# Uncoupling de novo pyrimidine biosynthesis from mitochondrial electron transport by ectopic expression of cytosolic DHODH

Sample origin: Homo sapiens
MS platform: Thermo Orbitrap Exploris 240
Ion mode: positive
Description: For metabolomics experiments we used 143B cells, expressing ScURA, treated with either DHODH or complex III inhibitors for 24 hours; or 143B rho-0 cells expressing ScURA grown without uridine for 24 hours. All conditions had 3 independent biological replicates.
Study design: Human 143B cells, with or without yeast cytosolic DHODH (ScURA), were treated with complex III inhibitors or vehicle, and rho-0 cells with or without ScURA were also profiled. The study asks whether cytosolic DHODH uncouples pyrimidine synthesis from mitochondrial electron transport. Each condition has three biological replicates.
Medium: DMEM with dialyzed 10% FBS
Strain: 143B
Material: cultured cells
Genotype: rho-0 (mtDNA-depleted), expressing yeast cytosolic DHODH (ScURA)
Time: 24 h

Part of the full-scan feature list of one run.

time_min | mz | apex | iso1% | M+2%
7.47 | 130.050 | 2.0e7 | - | -
7.49 | 114.091 | 3.9e6 | - | -
7.52 | 120.066 | 1.6e6 | - | -
7.53 | 212.095 | 1.8e7 | - | -
7.53 | 169.058 | 5.0e6 | 6 | -
7.53 | 101.071 | 3.7e6 | - | -
7.53 | 194.085 | 2.8e6 | - | -
7.53 | 189.123 | 2.0e6 | - | -
7.55 | 130.050 | 9.2e7 | - | -
7.56 | 147.073 | 2.5e6 | - | -
7.58 | 101.071 | 4.1e6 | 7 | -
7.58 | 293.146 | 1.4e6 | - | -
7.58 | 348.070 | 1.4e6 | 15 | -
7.60 | 147.076 | 4.3e8 | 6 | 1
7.60 | 130.050 | 1.1e8 | 5 | 1
7.60 | 114.091 | 2.4e7 | - | -
7.60 | 84.044 | 1.2e7 | 4 | -
7.60 | 115.075 | 3.4e6 | 7 | -
7.60 | 132.099 | 3.0e6 | - | -
7.60 | 148.073 | 3.0e6 | 6 | -
7.60 | 132.098 | 3.0e6 | - | -
7.61 | 134.106 | 1.7e6 | - | -
7.63 | 664.117 | 1.3e7 | 28 | 5
7.63 | 132.106 | 2.8e6 | - | -
7.64 | 114.091 | 2.4e7 | 7 | -
7.66 | 132.102 | 3.7e8 | 0 | -
7.66 | 212.095 | 1.4e7 | - | -
7.66 | 96.081 | 1.4e6 | - | -
7.67 | 133.105 | 2.5e7 | 3 | -
7.67 | 189.123 | 1.0e7 | 11 | -
7.67 | 147.080 | 2.3e6 | - | -
7.69 | 343.190 | 5.7e6 | 16 | -
7.69 | 123.055 | 1.7e6 | 7 | -
7.69 | 146.092 | 1.2e6 | - | -
7.75 | 90.055 | 2.5e6 | - | -
7.77 | 308.091 | 1.2e8 | 11 | 5
7.77 | 148.060 | 8.6e6 | - | -
7.77 | 615.175 | 5.8e6 | 23 | 10
7.80 | 104.071 | 8.9e6 | 5 | -
7.80 | 637.157 | 1.3e6 | 26 | 10
7.81 | 330.073 | 5.4e6 | 12 | -
7.81 | 190.071 | 5.2e6 | 8 | -
7.81 | 102.055 | 1.3e6 | - | -
7.83 | 87.044 | 1.3e6 | - | -
7.84 | 148.060 | 6.9e7 | 4 | -
7.84 | 132.102 | 5.4e7 | - | -
7.86 | 118.086 | 2.6e6 | - | -
7.87 | 104.071 | 8.5e6 | - | -
7.87 | 361.183 | 1.7e6 | 15 | -
7.89 | 130.050 | 2.4e7 | - | -
7.89 | 491.157 | 2.6e6 | 18 | -
7.89 | 513.139 | 1.9e6 | 17 | -
7.89 | 185.071 | 1.2e6 | - | -
7.91 | 184.073 | 5.5e8 | 6 | -
7.91 | 149.064 | 5.9e6 | 17 | -
7.91 | 84.044 | 4.4e6 | - | -
7.91 | 194.085 | 2.6e6 | - | -
7.92 | 148.060 | 1.0e8 | 0 | 1
7.92 | 216.063 | 4.1e6 | 5 | -
7.92 | 102.055 | 2.9e6 | 5 | -
7.94 | 262.051 | 4.4e6 | - | -
7.94 | 399.129 | 2.5e6 | 12 | -
7.95 | 130.050 | 1.3e7 | - | -
7.95 | 100.076 | 3.3e6 | - | -
7.98 | 184.073 | 9.7e8 | - | -
7.98 | 106.050 | 4.0e6 | 7 | -
8.03 | 184.073 | 1.1e9 | 5 | 1
8.03 | 367.139 | 2.4e8 | 10 | 2
8.03 | 185.071 | 3.7e6 | 7 | -
8.04 | 550.206 | 1.1e7 | 18 | 4
8.04 | 368.137 | 1.6e6 | - | -
8.06 | 76.039 | 3.2e6 | - | -
8.06 | 389.121 | 2.9e6 | 12 | -
8.08 | 147.076 | 1.0e7 | - | -
8.08 | 395.161 | 6.6e6 | 12 | 4
8.08 | 427.106 | 4.6e6 | 13 | 5
8.08 | 578.227 | 3.4e6 | 17 | -
8.08 | 428.179 | 1.7e6 | 24 | -
8.09 | 184.079 | 4.5e6 | - | -
8.09 | 245.113 | 1.9e6 | 13 | -
8.09 | 184.083 | 1.6e6 | - | -
8.11 | 184.081 | 1.9e6 | - | -
8.12 | 147.076 | 6.6e6 | - | -
8.14 | 206.055 | 3.8e6 | 6 | -
8.14 | 100.076 | 3.0e6 | - | -
8.14 | 130.050 | 2.4e6 | - | -
8.15 | 209.139 | 2.1e6 | 23 | -
8.19 | 417.271 | 2.6e6 | 21 | -
8.20 | 176.103 | 1.6e6 | 10 | -
8.23 | 171.113 | 2.0e6 | - | -
8.23 | 258.110 | 1.4e6 | - | -
8.25 | 361.208 | 2.7e6 | 17 | 3
8.29 | 148.097 | 1.3e6 | 8 | -
8.32 | 231.098 | 1.8e6 | 8 | -
8.32 | 173.021 | 1.3e6 | - | -
8.36 | 399.145 | 1.7e7 | 15 | 4
8.39 | 365.106 | 1.8e6 | - | -
8.43 | 194.085 | 2.2e6 | 13 | 6
8.43 | 171.113 | 1.8e6 | - | -
8.45 | 630.071 | 1.4e6 | 18 | 6
8.46 | 212.095 | 2.6e7 | 0 | 5
8.46 | 132.102 | 2.2e6 | - | -
8.46 | 234.077 | 1.9e6 | - | -
8.46 | 258.110 | 1.8e6 | - | -
8.46 | 239.139 | 1.4e6 | - | -
8.46 | 190.107 | 1.4e6 | 9 | -
8.46 | 206.139 | 1.3e6 | - | -
8.50 | 608.089 | 6.1e6 | 21 | 5
8.50 | 212.043 | 3.2e6 | 4 | -
8.57 | 277.139 | 5.9e6 | 12 | 1
8.57 | 428.037 | 3.8e6 | 10 | 2
8.68 | 171.113 | 1.7e6 | - | -
8.78 | 438.843 | 1.3e6 | 5 | 4
8.82 | 144.982 | 2.2e6 | 5 | 45
8.84 | 416.861 | 3.6e6 | 5 | 3
8.84 | 335.074 | 1.7e6 | 10 | 3
8.85 | 74.096 | 1.4e6 | - | -
8.93 | 223.075 | 3.2e6 | 8 | 5
8.95 | 376.971 | 1.2e6 | 7 | 41
8.96 | 100.076 | 2.6e6 | - | -
9.00 | 171.113 | 1.5e6 | - | -
9.04 | 100.076 | 2.7e6 | - | -
9.04 | 74.096 | 1.6e6 | - | -
9.17 | 171.113 | 1.6e6 | - | -
9.21 | 100.076 | 2.7e6 | - | -
9.21 | 617.949 | 1.2e6 | - | -
9.23 | 194.085 | 2.1e6 | 7 | -
9.23 | 618.074 | 1.2e6 | - | -
9.25 | 508.003 | 2.3e7 | 11 | 3
9.25 | 212.095 | 2.1e7 | 7 | 4
9.25 | 184.073 | 2.9e6 | - | -
9.25 | 74.096 | 2.5e6 | - | -
9.29 | 529.985 | 2.2e6 | 10 | -
9.32 | 242.642 | 7.3e6 | 24 | -
9.37 | 104.107 | 2.9e6 | - | -
9.42 | 104.107 | 4.3e6 | - | -
9.46 | 277.103 | 1.7e6 | 11 | -
9.50 | 104.107 | 7.6e6 | 5 | -
9.50 | 350.156 | 1.2e6 | 15 | -
9.51 | 305.098 | 1.9e6 | 12 | -
9.53 | 194.085 | 1.2e6 | - | -
9.59 | 265.112 | 3.0e6 | 13 | 4
9.59 | 397.165 | 1.7e6 | 17 | 4
9.59 | 171.113 | 1.5e6 | - | -
9.62 | 74.096 | 2.7e6 | - | -
9.64 | 235.165 | 2.1e6 | 11 | -
9.79 | 171.113 | 1.5e6 | - | -
9.79 | 194.085 | 1.2e6 | - | -
9.86 | 100.076 | 2.6e6 | - | -
9.87 | 194.085 | 1.3e6 | - | -
9.89 | 248.076 | 4.4e6 | 10 | 1
9.90 | 74.096 | 2.9e6 | - | -
9.93 | 100.076 | 2.5e6 | - | -
9.95 | 502.003 | 1.5e6 | 10 | 4
9.95 | 484.976 | 1.3e6 | 12 | 3
10.06 | 74.096 | 3.3e6 | - | -
10.08 | 100.076 | 2.6e6 | - | -
10.08 | 194.085 | 1.2e6 | - | -
10.09 | 74.096 | 3.2e6 | - | -
10.19 | 100.076 | 2.6e6 | - | -
10.20 | 74.096 | 3.5e6 | - | -
10.20 | 171.113 | 1.4e6 | - | -
10.20 | 322.993 | 1.4e6 | 6 | 2
10.20 | 194.085 | 1.2e6 | - | -
10.25 | 74.096 | 3.5e6 | - | -
10.33 | 306.093 | 1.4e6 | 11 | -
10.45 | 74.096 | 3.3e6 | - | -
10.47 | 100.076 | 2.5e6 | - | -
10.50 | 171.113 | 1.4e6 | - | -
10.56 | 74.096 | 3.4e6 | - | -
10.58 | 104.071 | 1.3e6 | - | -
10.61 | 74.096 | 4.0e6 | - | -
10.61 | 171.113 | 1.7e6 | - | -
10.62 | 194.085 | 1.3e6 | - | -
10.64 | 523.998 | 2.6e6 | 11 | 3
10.89 | 74.096 | 4.9e6 | - | -
11.00 | 100.076 | 2.5e6 | - | -
11.00 | 137.071 | 2.5e6 | - | -
11.10 | 74.096 | 4.0e6 | - | -
11.14 | 246.181 | 1.3e6 | 12 | -
11.20 | 100.076 | 2.5e6 | - | -
11.20 | 176.971 | 1.8e6 | - | -
11.22 | 137.071 | 2.5e7 | 11 | -
11.24 | 276.196 | 2.0e6 | 18 | -
11.24 | 171.113 | 1.8e6 | - | -
11.24 | 247.165 | 1.4e6 | - | -
11.25 | 137.071 | 3.7e7 | 8 | -
11.31 | 100.076 | 2.5e6 | - | -
11.35 | 198.953 | 1.2e6 | - | -
11.39 | 100.076 | 2.6e6 | - | -
11.45 | 147.113 | 3.8e6 | 6 | -
11.47 | 194.085 | 1.4e6 | - | -
11.49 | 176.971 | 2.5e6 | - | -
11.53 | 74.096 | 4.6e6 | - | -
11.53 | 171.113 | 1.4e6 | - | -
11.58 | 198.953 | 1.3e6 | - | -
11.63 | 74.096 | 4.5e6 | - | -
11.66 | 176.971 | 3.6e6 | - | -
11.67 | 100.076 | 2.6e6 | - | -
11.67 | 171.113 | 1.7e6 | - | -
11.67 | 104.071 | 1.2e6 | - | -
11.77 | 156.077 | 1.2e6 | - | -
11.80 | 176.971 | 3.9e6 | - | -
11.83 | 175.119 | 1.5e7 | - | -
11.85 | 100.076 | 2.6e6 | - | -
11.85 | 156.077 | 1.6e6 | - | -
11.88 | 175.119 | 1.7e7 | 7 | -
11.88 | 74.096 | 4.6e6 | - | -
11.88 | 194.085 | 1.4e6 | - | -
11.94 | 176.971 | 4.1e6 | - | -
12.00 | 74.096 | 4.5e6 | - | -
12.02 | 176.971 | 4.4e6 | - | -
12.03 | 198.953 | 1.6e6 | - | -
12.06 | 74.096 | 5.3e6 | - | -
12.06 | 171.113 | 1.5e6 | - | -
12.08 | 100.076 | 2.7e6 | - | -
12.13 | 171.113 | 1.4e6 | - | -
12.22 | 74.096 | 4.6e6 | - | -
12.25 | 198.953 | 1.7e6 | - | -
12.27 | 100.076 | 2.6e6 | - | -
12.31 | 156.077 | 2.8e6 | - | -
12.36 | 100.076 | 2.8e6 | - | -
12.36 | 198.953 | 1.7e6 | - | -
12.39 | 100.076 | 2.5e6 | - | -
12.45 | 176.971 | 5.2e6 | - | -
12.53 | 194.085 | 1.3e6 | - | -
12.59 | 156.077 | 2.4e6 | - | -
12.64 | 100.076 | 2.7e6 | - | -
12.66 | 198.953 | 1.7e6 | - | -
12.72 | 176.971 | 5.8e6 | - | -
12.72 | 74.096 | 4.8e6 | - | -
12.80 | 100.076 | 2.6e6 | - | -
12.80 | 194.085 | 1.4e6 | - | -
12.86 | 74.096 | 4.7e6 | - | -
12.86 | 171.113 | 1.3e6 | - | -
12.89 | 176.971 | 6.1e6 | - | -
12.91 | 100.076 | 2.8e6 | - | -
12.94 | 171.113 | 1.4e6 | - | -
12.98 | 74.096 | 4.3e6 | - | -
13.03 | 176.971 | 6.3e6 | - | -
13.03 | 74.096 | 4.5e6 | - | -
13.05 | 194.085 | 1.4e6 | - | -
13.11 | 176.971 | 6.4e6 | - | -
13.14 | 74.096 | 4.2e6 | - | -
13.19 | 171.113 | 1.4e6 | - | -
13.20 | 194.085 | 1.5e6 | - | -
13.22 | 212.095 | 1.0e7 | - | -
13.22 | 100.076 | 2.8e6 | - | -
13.25 | 176.971 | 6.5e6 | - | -
13.28 | 74.096 | 3.9e6 | - | -
13.34 | 352.935 | 4.8e6 | - | -
13.36 | 198.953 | 1.8e6 | - | -
13.42 | 171.113 | 1.4e6 | - | -
13.44 | 176.971 | 6.6e6 | - | -
13.44 | 100.076 | 2.9e6 | - | -
13.50 | 171.113 | 1.3e6 | - | -
13.52 | 176.971 | 6.7e6 | 1 | -
13.64 | 100.076 | 2.8e6 | - | -
13.72 | 176.971 | 6.7e6 | - | -
13.72 | 171.113 | 1.3e6 | - | -
13.73 | 194.085 | 1.5e6 | - | -
13.75 | 100.076 | 2.8e6 | - | -
13.78 | 176.971 | 6.8e6 | - | -
13.81 | 74.096 | 3.7e6 | - | -
13.89 | 171.113 | 1.4e6 | - | -
13.92 | 374.917 | 2.0e6 | - | -
13.95 | 194.085 | 1.5e6 | - | -
14.02 | 100.076 | 2.7e6 | - | -
14.05 | 74.096 | 4.3e6 | - | -
14.05 | 198.953 | 2.3e6 | 2 | 2
14.09 | 171.113 | 1.4e6 | - | -
14.09 | 194.085 | 1.4e6 | - | -
14.11 | 100.076 | 2.9e6 | - | -
14.17 | 194.085 | 1.3e6 | - | -
14.19 | 198.953 | 2.5e6 | - | -
14.19 | 220.935 | 2.0e6 | - | -
14.20 | 396.899 | 1.5e6 | 3 | 3
14.22 | 74.096 | 4.2e6 | - | -
14.22 | 242.917 | 1.4e6 | - | -
14.25 | 220.935 | 2.5e6 | 1 | 1
14.27 | 171.113 | 1.2e6 | - | -
14.28 | 242.917 | 2.0e6 | - | -
14.28 | 264.899 | 1.7e6 | - | -
14.31 | 128.954 | 3.1e6 | - | -
14.36 | 62.982 | 2.2e6 | - | -
14.37 | 146.165 | 2.3e6 | - | -
14.44 | 62.982 | 9.6e6 | - | -
14.55 | 62.982 | 1.7e7 | - | -
14.55 | 341.886 | 1.2e6 | - | -
14.56 | 252.928 | 5.4e6 | 3 | 2
14.56 | 464.883 | 3.7e6 | 7 | -
14.56 | 658.775 | 1.5e6 | 9 | 5
14.58 | 128.953 | 1.1e8 | 1 | 1
14.58 | 234.918 | 8.0e7 | 2 | 1
14.58 | 274.910 | 6.6e7 | 2 | 2
14.58 | 168.946 | 3.7e7 | 1 | 1
14.58 | 380.875 | 1.8e7 | 4 | 2
14.58 | 318.900 | 1.3e7 | 5 | -
14.58 | 424.865 | 9.6e6 | 5 | 3
14.58 | 402.883 | 9.5e6 | 6 | 3
14.58 | 486.865 | 5.6e6 | 7 | 4
14.58 | 552.811 | 5.1e6 | 7 | 4
14.58 | 358.893 | 4.5e6 | 5 | -
14.58 | 570.847 | 4.4e6 | 9 | 4
14.58 | 508.847 | 4.1e6 | 9 | 4
14.58 | 526.883 | 3.7e6 | 8 | 4
14.58 | 548.865 | 3.6e6 | 7 | 4
14.58 | 632.848 | 3.1e6 | 11 | 6
14.58 | 314.903 | 2.7e6 | - | -
14.58 | 716.830 | 2.6e6 | 10 | 4
14.58 | 380.900 | 2.5e6 | 5 | -
14.58 | 676.812 | 2.4e6 | 11 | 5
14.58 | 614.811 | 2.4e6 | 8 | -
14.58 | 398.885 | 1.5e6 | - | -
14.59 | 340.882 | 3.1e7 | - | -
14.59 | 62.982 | 1.7e7 | - | -
14.59 | 446.846 | 1.3e7 | 5 | 3
14.59 | 486.839 | 6.5e6 | 5 | 4
14.59 | 208.939 | 5.9e6 | 2 | -
14.59 | 654.830 | 3.4e6 | 12 | 4
14.59 | 530.829 | 3.3e6 | 7 | -
14.59 | 296.918 | 3.2e6 | - | -
14.59 | 592.829 | 3.0e6 | 7 | -
14.59 | 100.076 | 2.6e6 | - | -
14.59 | 636.793 | 2.0e6 | 9 | -
14.59 | 592.804 | 1.7e6 | 6 | 11
14.59 | 800.813 | 1.6e6 | 10 | -
14.59 | 738.812 | 1.6e6 | 17 | 4
14.59 | 698.794 | 1.5e6 | 10 | 6
14.61 | 420.867 | 1.4e6 | - | -
14.67 | 62.982 | 1.5e7 | - | -
14.73 | 128.954 | 6.2e7 | - | -
14.73 | 144.927 | 8.0e6 | - | -
14.75 | 356.856 | 2.1e6 | 5 | 7
14.75 | 396.849 | 1.4e6 | 5 | 8
14.75 | 160.901 | 1.3e6 | - | -
14.75 | 334.874 | 1.2e6 | 3 | 8
14.76 | 62.982 | 1.1e7 | - | -
14.76 | 250.892 | 6.4e6 | 3 | 7
14.76 | 290.884 | 4.8e6 | 2 | 7
14.76 | 184.920 | 3.8e6 | - | -
14.78 | 144.927 | 1.1e7 | - | -
14.78 | 198.953 | 1.2e6 | - | -
14.81 | 62.982 | 4.0e6 | - | -
14.81 | 306.858 | 2.0e6 | 2 | 13
14.83 | 144.927 | 1.1e7 | 1 | 7
14.83 | 78.956 | 4.5e6 | - | -
14.83 | 266.866 | 3.4e6 | 2 | 14
14.83 | 94.930 | 3.0e6 | - | -
14.83 | 100.076 | 2.8e6 | - | -
14.83 | 176.875 | 2.7e6 | - | -
14.84 | 200.894 | 2.2e6 | - | -
14.86 | 322.832 | 1.2e6 | - | -
14.87 | 160.901 | 1.1e7 | 1 | 16
14.87 | 100.076 | 2.6e6 | - | -
14.89 | 282.840 | 2.1e6 | 3 | 24
14.89 | 216.868 | 1.2e6 | - | -
14.92 | 176.875 | 5.8e6 | 1 | 22
14.92 | 94.930 | 4.8e6 | - | -
14.92 | 146.165 | 2.2e6 | - | -
14.93 | 74.096 | 3.2e6 | - | -
14.97 | 100.076 | 2.7e6 | - | -
14.98 | 176.971 | 2.5e6 | - | -
14.98 | 144.927 | 2.4e6 | - | -
15.08 | 176.971 | 2.8e6 | - | -
15.09 | 171.113 | 1.2e6 | - | -
15.11 | 74.097 | 3.1e6 | - | -
15.12 | 100.076 | 2.7e6 | - | -
15.14 | 176.971 | 3.2e6 | - | -
15.17 | 234.918 | 3.4e6 | - | -
15.17 | 274.910 | 2.6e6 | - | -
15.17 | 250.892 | 2.6e6 | - | -
15.17 | 290.884 | 2.0e6 | - | -
15.17 | 146.165 | 1.9e6 | - | -
15.17 | 128.954 | 1.9e6 | - | -
15.20 | 74.096 | 3.2e6 | - | -
15.25 | 176.971 | 3.6e6 | - | -
15.25 | 220.935 | 1.2e6 | - | -
15.26 | 128.954 | 1.6e6 | - | -
15.28 | 74.096 | 3.3e6 | - | -
15.28 | 198.953 | 1.3e6 | - | -
15.31 | 100.076 | 2.7e6 | - | -
15.33 | 74.096 | 3.2e6 | - | -
15.34 | 146.165 | 2.1e6 | - | -
15.34 | 171.113 | 1.2e6 | - | -
15.37 | 100.076 | 2.9e6 | - | -
15.45 | 198.953 | 1.4e6 | - | -
15.47 | 74.096 | 3.4e6 | - | -
15.47 | 242.917 | 1.2e6 | - | -
15.52 | 128.954 | 1.4e6 | - | -
15.55 | 198.953 | 1.5e6 | - | -
15.56 | 171.113 | 1.2e6 | - | -
15.59 | 100.076 | 2.8e6 | - | -
15.59 | 220.935 | 1.6e6 | - | -
15.64 | 176.971 | 5.1e6 | - | -
15.64 | 74.096 | 3.3e6 | - | -
15.67 | 74.096 | 3.3e6 | - | -
15.72 | 100.076 | 2.7e6 | - | -
15.72 | 220.935 | 1.6e6 | - | -
15.73 | 171.113 | 1.2e6 | - | -
